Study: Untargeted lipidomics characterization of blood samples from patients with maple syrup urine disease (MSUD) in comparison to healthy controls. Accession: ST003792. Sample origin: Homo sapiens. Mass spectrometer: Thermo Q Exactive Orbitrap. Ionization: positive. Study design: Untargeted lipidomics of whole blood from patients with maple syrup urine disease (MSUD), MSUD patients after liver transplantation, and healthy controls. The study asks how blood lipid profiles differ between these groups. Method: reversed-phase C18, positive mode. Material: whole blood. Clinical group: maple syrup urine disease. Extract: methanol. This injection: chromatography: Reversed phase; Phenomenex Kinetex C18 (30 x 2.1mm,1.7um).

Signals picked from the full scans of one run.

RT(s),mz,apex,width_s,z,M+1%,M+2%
137,742.4998,4.6e4,14,-,-,-
137,758.2202,4.5e4,128,-,-,-
137,261.1803,3.9e4,64,-,-,-
137,624.2351,3.8e4,67,-,-,-
137,760.5104,3.5e4,12,-,-,-
137,716.4861,3.4e4,9,-,-,-
137,229.1434,3.1e4,108,-,-,-
137,166.1589,3.1e4,33,-,-,-
137,205.0858,3.0e4,98,-,-,-
137,197.1646,3.0e4,72,-,-,-
137,181.1221,2.5e4,95,-,-,-
138,167.1541,2.3e5,59,-,-,-
138,758.5302,2.1e5,13,1,45,-
138,231.1587,1.5e5,6,-,-,-
138,822.5617,1.5e5,18,-,-,-
138,826.5566,1.3e5,12,1,38,-
138,552.4827,1.3e5,5,-,-,-
138,129.0550,1.2e5,5,-,-,-
138,189.1118,1.1e5,5,-,-,-
138,147.0649,1.0e5,5,-,-,-
138,456.4035,9.7e4,6,-,-,-
138,778.5012,7.0e4,9,-,-,-
138,171.1015,6.2e4,21,-,-,-
138,331.2086,5.1e4,47,-,-,-
138,876.6406,5.0e4,6,-,-,-
138,402.3571,4.7e4,10,-,-,-
138,413.3618,4.6e4,5,-,-,-
138,260.1166,4.3e4,56,-,-,-
138,181.1696,4.0e4,32,-,-,-
139,782.5312,2.4e5,15,1,49,-
139,794.5290,2.1e5,8,1,40,-
139,776.5407,1.3e5,6,1,48,-
139,371.1009,1.0e5,8,-,-,-
139,762.5051,7.0e4,14,-,-,-
139,576.4976,6.6e4,5,-,-,-
139,866.5876,3.8e4,8,-,-,-
139,724.4888,3.2e4,12,-,-,-
141,841.6404,2.5e5,6,1,45,-
141,842.5878,2.4e5,12,1,49,-
141,830.5968,1.3e5,9,-,-,-
141,508.4566,1.1e5,5,-,-,-
141,992.7386,8.9e4,5,-,-,-
141,828.5729,8.5e4,14,1,56,-
141,463.3527,6.5e4,5,-,-,-
141,344.2266,2.2e4,6,-,-,-
142,960.5553,2.1e5,5,1,47,17
142,844.6036,1.8e5,8,1,48,20
142,782.4946,1.5e5,5,-,-,-
142,754.5001,1.3e5,12,1,50,-
142,627.5337,1.2e5,5,-,-,-
142,797.5152,1.1e5,23,-,-,-
142,464.4305,8.5e4,8,-,-,-
142,312.3254,6.0e4,6,-,-,-
142,427.2812,2.7e4,5,-,-,-
142,1054.2951,2.3e4,87,-,-,-
143,780.5166,2.0e5,14,1,48,-
143,730.5003,1.9e5,6,1,46,-
143,132.1382,1.5e5,57,-,-,-
143,268.9979,9.3e4,39,-,-,-
143,309.2266,8.3e4,99,-,-,-
143,741.5242,7.6e4,5,-,-,-
143,396.3940,6.4e4,6,-,-,-
143,253.1905,3.5e4,52,-,-,-
143,698.2537,3.0e4,115,-,-,-
143,209.2010,2.8e4,78,-,-,-
145,764.5188,1.4e5,15,1,61,-
145,420.4041,6.5e4,4,-,-,-
145,761.5500,4.7e4,24,-,-,-
145,806.5299,4.6e4,14,-,-,-
146,900.5574,2.1e5,4,1,45,-
146,734.5312,1.6e5,8,1,36,-
146,810.5616,7.4e4,5,1,57,-
146,871.6881,6.4e4,5,-,-,-
146,623.5023,5.9e4,9,-,-,-
146,726.5047,5.6e4,13,-,-,-
147,784.5459,2.0e5,15,1,55,-
147,699.5416,9.9e4,5,-,-,-
147,786.5615,9.4e4,12,1,69,-
147,504.4039,7.8e4,5,-,-,-
147,239.1485,7.0e4,94,-,-,-
147,427.3774,6.3e4,9,-,-,-
147,722.5096,5.9e4,11,-,-,-
147,275.1637,5.7e4,9,-,-,-
147,831.5708,4.4e4,5,-,-,-
147,199.1803,3.8e4,136,-,-,-
147,354.2759,3.7e4,87,-,-,-
147,293.1742,3.7e4,5,-,-,-
147,283.2011,3.5e4,58,-,-,-
147,139.0751,2.5e4,8,-,-,-
148,688.4896,2.3e5,5,1,35,-
148,371.1005,2.2e5,6,1,29,-
148,195.1225,2.1e5,104,-,-,-
148,445.3666,1.2e5,11,-,-,-
148,463.3769,9.7e4,13,-,-,-
148,760.5460,9.4e4,12,-,-,-
148,256.1838,8.9e4,44,-,-,-
148,748.5245,7.4e4,9,-,-,-
148,709.5709,7.0e4,5,-,-,-
148,668.5434,6.6e4,5,-,-,-
148,168.1017,6.5e4,78,-,-,-
